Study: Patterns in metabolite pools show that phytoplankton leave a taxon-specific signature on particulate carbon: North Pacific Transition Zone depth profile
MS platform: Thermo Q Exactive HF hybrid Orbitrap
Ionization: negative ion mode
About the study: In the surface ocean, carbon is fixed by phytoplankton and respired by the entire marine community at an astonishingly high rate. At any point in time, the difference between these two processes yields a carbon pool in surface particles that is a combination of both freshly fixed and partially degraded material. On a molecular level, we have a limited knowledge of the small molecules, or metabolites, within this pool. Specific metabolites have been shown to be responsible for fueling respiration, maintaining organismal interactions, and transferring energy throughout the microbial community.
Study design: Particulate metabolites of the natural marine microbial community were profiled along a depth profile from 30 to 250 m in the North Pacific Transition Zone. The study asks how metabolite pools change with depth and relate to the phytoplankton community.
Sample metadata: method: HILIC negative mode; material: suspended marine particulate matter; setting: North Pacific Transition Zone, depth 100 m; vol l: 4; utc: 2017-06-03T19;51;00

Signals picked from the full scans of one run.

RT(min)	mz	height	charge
0.16	296.920	1.4e5	-
0.16	99.044	1.1e5	-
0.18	824.727	2.6e5	-
0.18	158.911	2.3e5	-
0.18	227.624	2.3e5	-
0.18	160.911	2.3e5	-
0.19	239.140	1.2e5	-
0.21	61.027	3.5e5	-
0.22	124.001	3.7e5	-
0.22	61.017	3.6e5	-
0.22	158.008	1.2e5	-
0.25	60.957	3.8e5	-
0.25	96.008	1.5e5	-
0.27	194.906	3.3e5	-
0.27	213.073	1.5e5	-
0.27	113.023	9.7e4	-
0.30	249.970	1.3e5	-
0.31	227.618	2.5e5	-
0.33	98.948	1.7e5	-
0.33	60.973	1.7e5	-
0.33	117.091	1.5e5	-
0.36	145.051	3.1e5	-
0.36	157.050	2.0e5	-
0.36	428.838	9.0e4	-
0.38	61.998	2.6e5	-
0.38	143.915	1.9e5	-
0.39	61.002	4.6e5	-
0.39	227.615	2.3e5	-
0.39	143.034	1.6e5	-
0.39	143.071	1.2e5	-
0.41	61.027	3.7e5	-
0.41	82.953	1.3e5	-
0.41	212.835	1.0e5	-
0.50	60.974	1.9e5	-
0.50	215.074	1.4e5	-
0.53	171.066	1.1e5	-
0.55	227.611	2.2e5	-
0.56	151.039	1.1e5	-
0.58	91.029	4.5e5	-
0.58	82.040	3.7e5	-
0.58	92.024	3.5e5	-
0.58	132.056	3.1e5	-
0.58	134.035	2.2e5	-
0.58	81.045	2.0e5	-
0.58	111.055	1.9e5	-
0.58	148.051	1.4e5	-
0.59	80.916	1.1e5	-
0.61	227.202	1.5e5	-
0.62	61.005	2.0e5	-
0.64	60.980	2.3e5	-
0.64	72.992	1.2e5	-
0.65	60.948	4.2e5	-
0.67	61.027	3.3e5	-
0.67	336.328	1.1e5	-
0.72	154.087	1.7e5	-
0.73	227.606	2.1e5	-
0.75	213.073	1.5e5	-
0.75	158.008	1.1e5	-
0.75	171.066	1.1e5	-
0.77	61.037	1.5e5	-
0.77	138.019	1.3e5	-
0.77	109.941	1.1e5	-
0.83	95.979	1.1e5	-
0.86	61.010	1.4e5	-
0.87	377.984	1.6e5	-
0.90	203.869	3.6e5	-
0.90	60.974	1.8e5	-
0.92	80.916	1.3e5	-
0.94	82.029	2.6e5	-
0.94	81.045	1.5e5	-
0.94	102.055	1.5e5	-
0.95	167.054	1.3e5	-
0.97	226.054	1.2e5	-
0.98	64.000	1.3e5	-
1.00	129.055	1.4e5	-
1.06	76.969	1.7e5	-
1.06	249.970	1.4e5	-
1.06	114.019	1.0e5	-
1.09	112.985	1.5e5	-
1.09	256.086	1.2e5	-
1.09	98.966	1.1e5	-
1.11	143.915	1.1e5	-
1.12	284.268	1.9e5	-
1.15	117.018	1.2e5	-
1.17	61.037	1.6e5	-
1.17	199.170	1.3e5	-
1.17	151.039	1.1e5	-
1.19	61.027	3.7e5	-
1.19	158.008	1.3e5	-
1.20	60.974	2.2e5	-
1.22	227.596	2.4e5	-
1.22	238.109	1.3e5	-
1.23	61.017	3.8e5	-
1.23	171.066	1.1e5	-
1.25	98.024	1.1e5	-
1.28	120.056	2.8e5	-
1.28	145.051	1.7e5	-
1.28	92.024	1.2e5	-
1.30	199.170	1.4e5	-
1.31	212.835	1.7e5	-
